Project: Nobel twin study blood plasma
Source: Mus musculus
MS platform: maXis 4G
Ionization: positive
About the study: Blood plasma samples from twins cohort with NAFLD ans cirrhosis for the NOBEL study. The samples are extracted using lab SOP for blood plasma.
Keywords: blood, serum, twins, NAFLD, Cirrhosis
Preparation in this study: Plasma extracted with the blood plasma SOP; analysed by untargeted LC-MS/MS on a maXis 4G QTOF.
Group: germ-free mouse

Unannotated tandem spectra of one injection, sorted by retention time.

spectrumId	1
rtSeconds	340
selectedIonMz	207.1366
#Mass	norm. int.
80.946	80
84.960	256
109.952	80
110.070	80
111.083	114
117.030	87
121.956	80
134.971	87
138.079	109
149.016	246
158.939	80
165.024	99
166.983	229
178.999	70
179.997	94
188.128	171
194.987	114
207.137	999

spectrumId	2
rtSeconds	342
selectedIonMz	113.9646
#Mass	norm. int.
81.998	86
82.996	161
86.995	73
89.932	52
90.947	170
91.003	802
92.000	142
98.061	97
98.972	71
100.007	699
101.004	133
103.012	73
104.010	58
104.911	37
107.943	69
109.020	67
110.011	71
113.965	999

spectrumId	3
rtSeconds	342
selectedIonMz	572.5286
#Mass	norm. int.
118.993	205
131.002	405
146.976	260
164.986	280
231.041	210
249.078	200
254.974	200
258.781	225
300.914	205
314.827	225
341.943	200
348.873	200
408.086	210
417.970	210
462.260	210
488.859	210
509.234	230
526.502	999

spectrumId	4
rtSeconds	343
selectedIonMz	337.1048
#Mass	norm. int.
165.093	170
166.986	203
175.029	138
195.026	350
198.964	166
199.766	235
209.073	184
211.055	138
221.119	175
231.030	166
255.870	138
257.184	138
267.087	147
285.037	143
298.085	166
313.115	272
322.396	152
337.103	999

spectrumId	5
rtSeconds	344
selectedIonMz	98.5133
#Mass	norm. int.
77.998	97
81.937	106
81.996	31
86.007	114
87.005	999
88.005	265
88.951	106
90.945	117
96.008	71
97.009	303

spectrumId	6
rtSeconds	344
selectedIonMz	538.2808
#Mass	norm. int.
148.004	519
337.252	139
395.255	185
413.268	265
414.268	150
462.270	270
463.273	131
464.274	192
484.248	296
485.246	92
498.490	112
500.214	195
502.269	153
518.227	118
520.270	425
521.283	87
536.241	131
538.280	999

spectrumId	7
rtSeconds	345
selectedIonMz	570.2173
#Mass	norm. int.
300.023	50
408.092	40
500.154	92
514.175	151
515.177	44
516.187	786
517.187	281
518.191	120
526.499	43
533.197	42
534.192	274
535.194	78
551.202	73
552.206	165
553.215	51
554.211	52
568.220	81
570.216	999

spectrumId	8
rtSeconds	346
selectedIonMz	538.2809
#Mass	norm. int.
148.005	590
359.237	92
395.256	174
413.265	326
414.275	115
462.268	313
481.234	110
481.740	154
484.250	298
485.248	109
500.214	149
502.209	77
502.255	242
507.493	115
520.269	334
521.271	108
536.235	162
538.280	999

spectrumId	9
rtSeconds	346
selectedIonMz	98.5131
#Mass	norm. int.
78.001	78
80.931	76
87.005	999
88.005	68
96.011	569

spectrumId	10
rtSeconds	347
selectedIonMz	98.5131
#Mass	norm. int.
80.941	77
82.996	77
83.049	81
86.012	52
87.005	999
96.011	405

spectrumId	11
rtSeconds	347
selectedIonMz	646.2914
#Mass	norm. int.
89.064	25
124.085	21
135.085	22
406.145	22
500.210	113
501.218	58
518.223	59
536.236	128
537.238	29
554.245	999
555.255	225
556.255	119
557.245	25
563.250	49
563.767	31
572.264	36
573.268	23
644.006	40

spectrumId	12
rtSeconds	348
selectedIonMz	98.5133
#Mass	norm. int.
77.001	30
78.000	106
79.018	83
86.012	108
87.006	999
88.003	83
96.012	521

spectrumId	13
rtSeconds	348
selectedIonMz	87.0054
#Mass	norm. int.
84.987	999

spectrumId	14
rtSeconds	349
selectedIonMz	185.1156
#Mass	norm. int.
97.972	202
99.060	139
122.916	199
139.073	141
143.997	266
145.113	115
145.927	147
146.975	205
148.116	121
149.134	231
160.970	202
161.934	214
163.001	196
166.990	144
167.156	188
181.129	176
181.954	136
185.116	999

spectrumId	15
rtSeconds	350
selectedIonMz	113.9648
#Mass	norm. int.
81.998	124
82.993	129
84.962	57
84.996	57
86.979	66
86.994	70
90.949	335
91.003	817
91.024	122
91.929	64
92.002	303
94.013	88
98.059	59
100.006	251
101.005	124
103.010	141
108.959	174
113.965	999

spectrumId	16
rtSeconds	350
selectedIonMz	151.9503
#Mass	norm. int.
84.946	125
86.063	154
89.059	118
107.091	147
107.959	999
108.957	253
111.048	147
111.083	140
118.066	114
120.010	107
128.978	121
131.003	110
133.053	107
137.061	151
139.070	180
142.957	136
148.993	165
151.947	187

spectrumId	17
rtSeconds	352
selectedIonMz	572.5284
#Mass	norm. int.
187.996	237
195.106	202
265.950	171
277.103	194
281.007	190
312.954	190
320.935	190
378.129	171
404.488	183
411.446	167
466.480	225
477.534	198
516.184	179
526.510	999
527.007	354
535.512	206
547.016	198
570.206	260

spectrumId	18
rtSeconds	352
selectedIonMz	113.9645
#Mass	norm. int.
81.997	199
82.995	51
83.063	63
86.994	51
88.970	41
89.941	41
90.950	244
91.002	638
92.001	434
95.017	47
100.007	266
100.944	52
103.012	68
103.950	69
108.956	70
109.010	46
112.020	46
113.965	999

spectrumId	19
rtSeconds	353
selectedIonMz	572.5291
#Mass	norm. int.
146.096	299
164.994	253
197.123	184
217.110	249
326.979	189
354.954	189
421.363	221
434.987	226
438.906	235
451.493	193
517.215	189
526.510	999
527.009	511
527.513	313
533.946	244
538.985	239
552.533	212
570.217	267

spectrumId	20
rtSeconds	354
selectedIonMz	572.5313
#Mass	norm. int.
120.085	170
131.001	254
143.965	166
169.016	269
202.051	174
204.072	204
215.972	208
227.104	178
260.982	178
306.830	166
353.904	174
361.839	166
380.069	163
446.499	178
481.843	208
499.815	174
526.502	999
554.244	265

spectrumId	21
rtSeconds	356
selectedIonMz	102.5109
#Mass	norm. int.
78.982	23
79.019	393
88.024	999
91.002	170
92.002	46
97.029	296
99.023	50
100.009	24

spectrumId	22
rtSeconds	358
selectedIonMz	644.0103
#Mass	norm. int.
132.005	170
143.069	178
177.044	219
224.964	187
243.855	174
256.920	192
268.821	343
316.956	170
350.988	214
351.430	241
414.135	192
417.882	174
495.373	183
576.855	277
580.809	183
618.170	174
622.028	232
644.010	999

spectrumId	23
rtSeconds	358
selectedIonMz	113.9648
#Mass	norm. int.
81.999	285
82.997	224
90.950	273
91.002	999
92.001	430
97.062	87
99.023	89
100.006	343
100.946	193
101.007	449
101.088	118
102.009	63
103.012	80
104.011	116
109.012	116
112.031	77
113.965	859

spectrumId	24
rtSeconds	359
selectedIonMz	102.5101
#Mass	norm. int.
79.019	313
82.997	20
88.025	999
97.030	303

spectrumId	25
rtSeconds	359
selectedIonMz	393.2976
#Mass	norm. int.
125.085	70
164.935	104
196.818	85
270.009	70
277.045	97
281.177	116
287.112	73
302.115	70
314.961	91
344.281	102
348.024	95
348.854	77
351.156	118
357.391	97
365.425	87
375.810	81
381.001	93
393.299	999

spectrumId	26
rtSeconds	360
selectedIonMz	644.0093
#Mass	norm. int.
80.056	200
149.061	139
186.915	232
239.045	147
256.875	147
280.915	139
289.933	179
413.123	179
460.061	204
469.540	188
470.848	143
506.410	163
545.102	188
545.912	147
557.968	184
567.018	216
606.784	184
644.010	999

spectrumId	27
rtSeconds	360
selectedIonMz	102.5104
#Mass	norm. int.
75.011	54
79.019	552
87.980	28
88.024	999
89.026	34
91.004	25
91.071	21
93.002	27
97.029	382
101.006	25

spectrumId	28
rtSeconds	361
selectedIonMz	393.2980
#Mass	norm. int.
131.004	71
164.870	44
169.016	40
220.045	78
231.843	40
254.886	51
259.929	57
272.912	47
279.139	43
291.057	40
292.939	44
302.880	41
310.061	44
314.894	41
324.944	61
335.241	44
378.777	56
393.297	999

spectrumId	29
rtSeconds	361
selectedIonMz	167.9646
#Mass	norm. int.
84.961	999
89.061	87
95.056	118
125.997	81
126.039	81
128.954	102
131.001	126
135.035	120
142.983	100
143.998	270
147.074	111
148.003	83
149.013	327
151.096	133
151.146	81
153.068	115
155.057	94
162.013	100

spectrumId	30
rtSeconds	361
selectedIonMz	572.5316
#Mass	norm. int.
111.005	188
130.999	197
145.965	183
177.979	183
266.986	239
280.112	225
334.032	211
398.963	197
400.813	188
405.387	239
466.451	249
479.890	216
482.769	225
485.132	230
503.957	188
518.220	192
526.508	999
527.011	446

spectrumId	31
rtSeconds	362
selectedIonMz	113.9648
#Mass	norm. int.
75.005	57
81.997	209
82.927	47
82.996	82
90.949	509
91.003	451
92.001	304
93.932	57
98.978	57
100.007	168
101.005	156
103.010	260
108.958	72
113.965	999

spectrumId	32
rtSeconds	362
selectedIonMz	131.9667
#Mass	norm. int.
81.011	41
83.009	40
84.017	44
90.906	55
90.947	30
97.990	33
98.008	30
103.959	54
104.011	73
105.944	31
108.917	30
112.030	35
112.992	31
120.964	32
121.035	97
121.967	999
122.025	66
127.055	34

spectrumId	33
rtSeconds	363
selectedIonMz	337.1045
#Mass	norm. int.
116.966	61
131.001	65
155.005	62
190.984	62
214.982	65
219.088	62
236.008	67
251.015	72
257.074	69
263.006	103
277.896	74
280.007	75
291.889	85
301.222	75
308.900	80
308.923	67
335.378	64
337.105	999

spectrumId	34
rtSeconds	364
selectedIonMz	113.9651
#Mass	norm. int.
81.997	57
82.998	88
86.011	67
86.994	67
88.930	57
90.948	624
91.003	607
92.001	495
95.015	85
97.029	61
97.065	54
100.010	419
101.003	59
101.945	66
103.010	77
108.009	54
112.032	54
113.964	999

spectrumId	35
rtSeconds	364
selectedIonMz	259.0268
#Mass	norm. int.
83.051	129
93.059	96
131.003	844
139.075	102
149.012	447
166.981	656
167.025	112
177.022	102
184.989	602
203.001	182
211.935	129
220.885	99
223.050	999
224.051	115
225.053	110
237.949	142
239.090	107
254.930	102

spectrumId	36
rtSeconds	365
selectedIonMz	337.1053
#Mass	norm. int.
123.043	140
131.007	302
137.098	170
139.006	272
149.014	191
177.921	170
182.949	149
185.870	187
209.119	140
215.926	145
247.055	208
263.004	289
270.846	170
272.868	179
277.143	157
290.885	166
335.189	315
337.108	999

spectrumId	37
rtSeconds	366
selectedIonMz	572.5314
#Mass	norm. int.
123.116	257
159.979	262
184.986	217
188.007	399
227.179	217
235.843	222
251.975	202
255.992	217
257.001	242
264.953	232
283.846	252
290.157	227
332.965	222
341.934	212
376.899	207
498.878	222
526.508	999
527.010	737

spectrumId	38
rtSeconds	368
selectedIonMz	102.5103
#Mass	norm. int.
79.019	713
81.998	27
88.024	999
89.025	32
93.003	34
94.018	26
97.004	30
97.029	658
98.030	22
100.008	26
100.036	29

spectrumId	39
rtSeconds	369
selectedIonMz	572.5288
#Mass	norm. int.
123.043	154
131.003	148
132.007	129
202.907	139
206.944	129
294.927	126
302.057	129
318.328	145
355.971	167
404.369	135
455.417	139
458.830	151
459.506	186
498.794	132
526.501	999
526.993	224
543.935	126
550.967	132

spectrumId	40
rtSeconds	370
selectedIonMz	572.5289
#Mass	norm. int.
97.068	234
155.105	224
200.998	195
202.007	210
214.954	200
219.053	195
271.047	200
285.137	214
301.929	214
309.156	205
332.958	239
406.420	253
496.894	268
524.783	234
526.511	999
535.495	224
543.487	214
546.110	258

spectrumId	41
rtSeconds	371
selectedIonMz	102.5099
#Mass	norm. int.
77.042	36
78.999	38
79.019	664
87.998	40
88.024	999
93.006	46
97.029	683
98.031	50

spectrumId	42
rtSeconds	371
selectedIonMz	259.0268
#Mass	norm. int.
98.068	100
101.060	105
131.003	528
149.010	460
165.093	108
165.983	102
166.977	127
167.020	304
176.940	102
184.990	460
203.001	232
205.033	118
218.962	143
223.053	999
235.050	129
236.005	145
241.978	102
259.025	382

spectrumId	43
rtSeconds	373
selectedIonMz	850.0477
#Mass	norm. int.
133.089	106
146.029	88
165.944	106
167.938	91
169.023	88
225.146	88
244.945	95
245.936	130
563.951	101
566.453	110
605.252	108
675.971	99
676.993	97
741.334	99
807.932	108
807.998	999
809.007	321
850.045	170

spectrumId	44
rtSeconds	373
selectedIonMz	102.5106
#Mass	norm. int.
75.011	34
78.996	101
79.020	600
82.996	34
85.025	29
88.024	999
88.089	32
91.002	191
97.030	544
98.033	52
99.026	52
100.035	38

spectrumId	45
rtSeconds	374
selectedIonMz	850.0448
#Mass	norm. int.
245.942	63
263.162	60
340.928	66
356.930	58
357.893	60
494.345	82
510.271	101
530.523	71
578.396	63
591.949	60
602.274	64
606.674	69
658.000	68
664.679	68
667.243	69
808.001	999
809.001	103
850.047	167

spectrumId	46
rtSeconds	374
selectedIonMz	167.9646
#Mass	norm. int.
84.961	999
102.971	241
105.965	171
107.934	105
109.064	107
120.979	221
122.972	148
124.971	99
125.046	105
131.003	177
132.927	87
144.000	296
144.951	151
147.056	163
149.013	253
151.077	154
151.096	84
156.006	90

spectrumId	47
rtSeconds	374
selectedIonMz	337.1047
#Mass	norm. int.
104.965	130
131.002	398
139.007	120
200.851	142
219.864	117
222.021	148
222.045	117
228.932	111
245.051	130
249.112	130
258.860	114
260.915	117
263.995	154
268.933	108
282.901	142
312.882	114
325.891	126
337.107	999

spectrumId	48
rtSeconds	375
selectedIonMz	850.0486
#Mass	norm. int.
178.001	56
210.925	58
227.925	124
256.980	60
258.969	56
303.089	64
319.922	56
431.944	129
505.268	66
514.493	58
541.738	59
554.904	68
563.962	66
675.531	68
787.607	67
808.001	999
808.988	82
850.050	101

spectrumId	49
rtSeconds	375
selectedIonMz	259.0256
#Mass	norm. int.
101.062	127
131.002	967
132.005	215
149.013	466
166.978	395
168.974	222
177.910	159
179.098	127
184.990	717
186.990	131
203.000	543
213.020	166
217.121	127
223.048	999
236.003	152
238.135	141
245.991	173
259.025	565

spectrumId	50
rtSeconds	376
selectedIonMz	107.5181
#Mass	norm. int.
75.011	130
79.942	163
84.016	389
84.060	137
90.021	67
93.023	999
95.011	178
96.009	118
105.031	226

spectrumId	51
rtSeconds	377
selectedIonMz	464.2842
#Mass	norm. int.
80.027	170
147.119	159
161.138	252
171.116	226
187.148	170
189.163	152
215.181	189
243.194	189
251.078	148
278.894	155
278.976	148
291.932	148
331.081	178
357.194	204
382.836	155
390.903	181
400.833	174
464.281	999

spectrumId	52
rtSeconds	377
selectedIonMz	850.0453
#Mass	norm. int.
89.061	137
102.067	93
229.926	89
234.893	106
243.938	135
290.921	89
482.248	124
518.808	91
538.254	168
612.741	86
615.719	100
675.983	171
807.999	999
808.175	91
808.994	239
810.012	126
847.103	137
850.047	308

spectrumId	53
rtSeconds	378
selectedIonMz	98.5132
#Mass	norm. int.
78.000	303
78.999	56
79.015	91
80.939	55
83.001	59
86.028	94
87.006	999
87.104	22
96.011	827
96.967	66
97.011	233

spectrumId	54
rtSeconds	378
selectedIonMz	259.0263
#Mass	norm. int.
98.980	96
109.102	153
113.963	96
131.003	855
140.984	96
149.013	456
161.896	93
167.026	450
178.023	116
184.991	275
186.991	164
191.004	119
204.998	108
205.047	91
213.162	125
215.107	93
223.050	999
232.047	161

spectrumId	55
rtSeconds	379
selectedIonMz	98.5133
#Mass	norm. int.
78.000	105
86.005	89
86.974	38
87.005	999
87.045	55
88.024	51
90.949	117
95.012	146
96.010	667

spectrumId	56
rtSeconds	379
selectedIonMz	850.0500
#Mass	norm. int.
124.081	106
155.984	168
190.979	101
197.053	138
224.780	143
236.995	101
357.949	127
362.960	106
369.254	106
386.077	134
432.196	101
544.258	122
675.994	129
698.776	104
704.418	113
808.008	999
809.013	110
810.033	104

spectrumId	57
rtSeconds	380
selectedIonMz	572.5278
#Mass	norm. int.
151.016	210
155.060	165
164.988	419
195.106	165
204.939	177
268.879	205
274.173	181
308.377	157
310.932	185
321.931	165
330.183	165
437.952	157
483.528	161
507.835	210
526.507	999
527.007	455
542.488	161
543.991	161

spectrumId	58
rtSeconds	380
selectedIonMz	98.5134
#Mass	norm. int.
78.000	143
79.001	101
82.996	303
87.005	808
87.025	140
88.004	81
96.010	999

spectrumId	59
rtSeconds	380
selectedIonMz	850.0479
#Mass	norm. int.
221.986	118
223.902	137
227.932	103
245.937	101
246.920	103
267.273	101
269.023	103
280.317	123
329.978	103
338.796	106
396.729	169
473.343	118
683.882	125
726.953	120
747.056	113
807.999	999
808.999	179
850.036	199

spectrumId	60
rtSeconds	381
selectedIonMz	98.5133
#Mass	norm. int.
78.000	104
82.998	96
87.005	999
96.010	373
96.029	51
96.998	27

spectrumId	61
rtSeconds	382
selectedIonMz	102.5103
#Mass	norm. int.
79.019	508
79.052	23
80.993	24
88.024	999
88.058	28
91.003	26
92.001	41
93.023	26
93.925	27
97.029	238
101.008	26

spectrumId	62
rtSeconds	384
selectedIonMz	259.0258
#Mass	norm. int.
95.086	91
131.001	939
145.960	91
149.015	694
149.044	95
161.022	88
166.978	442
176.147	91
177.010	98
184.988	417
190.007	112
192.973	95
203.001	203
215.074	112
217.123	93
223.050	999
225.018	116
248.911	126

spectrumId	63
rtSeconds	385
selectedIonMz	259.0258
#Mass	norm. int.
106.980	125
116.986	125
126.988	156
131.002	691
133.037	125
133.064	115
149.011	302
166.980	283
168.985	115
184.989	433
186.988	302
203.001	237
208.985	149
223.049	999
224.049	156
236.937	115
248.914	152
254.936	131

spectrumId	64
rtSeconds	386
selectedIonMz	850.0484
#Mass	norm. int.
89.060	105
157.088	70
177.915	73
282.896	71
299.934	73
347.984	84
388.908	65
431.949	103
541.867	67
576.197	70
577.035	73
611.326	79
674.211	65
706.029	70
711.046	78
808.001	999
808.988	187
850.036	128

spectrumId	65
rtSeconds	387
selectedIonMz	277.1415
#Mass	norm. int.
81.070	132
99.989	64
108.091	68
131.001	116
132.003	60
166.984	74
167.018	70
169.004	64
177.026	96
194.022	90
194.983	62
202.022	92
207.063	68
214.212	64
215.145	76
218.994	70
237.018	60
277.141	999

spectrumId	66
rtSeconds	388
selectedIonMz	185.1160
#Mass	norm. int.
93.019	224
95.053	160
113.964	144
117.037	200
119.038	168
128.090	160
131.978	152
139.986	176
141.960	160
142.938	144
145.921	168
149.013	144
159.990	164
163.113	276
163.940	308
164.119	280
180.018	148
185.115	999

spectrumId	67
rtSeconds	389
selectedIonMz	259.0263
#Mass	norm. int.
86.100	103
107.074	105
131.003	465
132.005	105
135.083	126
138.964	128
141.029	118
145.056	108
149.015	812
164.986	182
166.983	555
167.022	208
184.994	221
203.001	205
204.009	116
205.036	139
212.859	123
223.050	999

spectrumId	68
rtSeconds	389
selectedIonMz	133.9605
#Mass	norm. int.
82.928	36
89.061	64
92.900	99
93.058	68
97.994	44
105.948	35
110.912	32
116.970	47
121.963	44
123.964	999
131.005	70
133.961	297

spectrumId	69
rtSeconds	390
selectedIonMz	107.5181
#Mass	norm. int.
77.001	73
77.999	83
82.982	184
84.018	65
84.027	81
85.029	63
86.008	377
86.976	67
87.004	318
93.021	999
93.071	28
94.023	174
97.955	32

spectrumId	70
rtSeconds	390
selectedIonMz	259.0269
#Mass	norm. int.
102.949	175
112.992	224
131.001	988
149.011	488
155.105	119
166.979	693
167.026	511
182.971	134
184.990	470
185.993	280
186.988	283
203.001	585
212.971	138
214.985	164
223.049	999
224.052	198
237.025	149
259.026	358

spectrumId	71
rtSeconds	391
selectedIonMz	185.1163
#Mass	norm. int.
119.994	147
128.953	381
132.967	249
140.921	268
142.959	211
143.919	215
144.003	177
145.918	234
151.077	173
161.971	173
163.000	151
163.117	302
163.944	283
164.981	264
172.076	181
181.951	189
182.131	181
185.117	999

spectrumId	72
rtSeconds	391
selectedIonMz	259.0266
#Mass	norm. int.
82.072	84
98.978	103
131.002	999
132.009	146
143.006	87
149.013	712
150.015	108
166.977	547
167.016	103
175.944	133
177.949	108
184.989	273
186.032	125
186.989	111
203.000	471
214.028	103
223.048	328
233.009	125

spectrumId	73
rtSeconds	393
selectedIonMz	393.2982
#Mass	norm. int.
137.102	48
223.054	44
225.047	53
259.026	82
271.056	36
278.959	39
286.702	46
291.861	40
296.950	50
301.097	57
310.959	37
319.075	49
342.062	44
352.196	46
356.135	39
371.650	41
373.150	43
393.301	999

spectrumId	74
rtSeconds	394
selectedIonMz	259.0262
#Mass	norm. int.
84.961	122
131.003	999
132.005	259
137.132	109
166.978	678
167.024	315
167.049	115
167.975	109
178.916	109
184.991	921
187.028	103
202.997	219
205.041	156
213.152	109
216.002	122
223.049	990
224.094	125
259.024	259
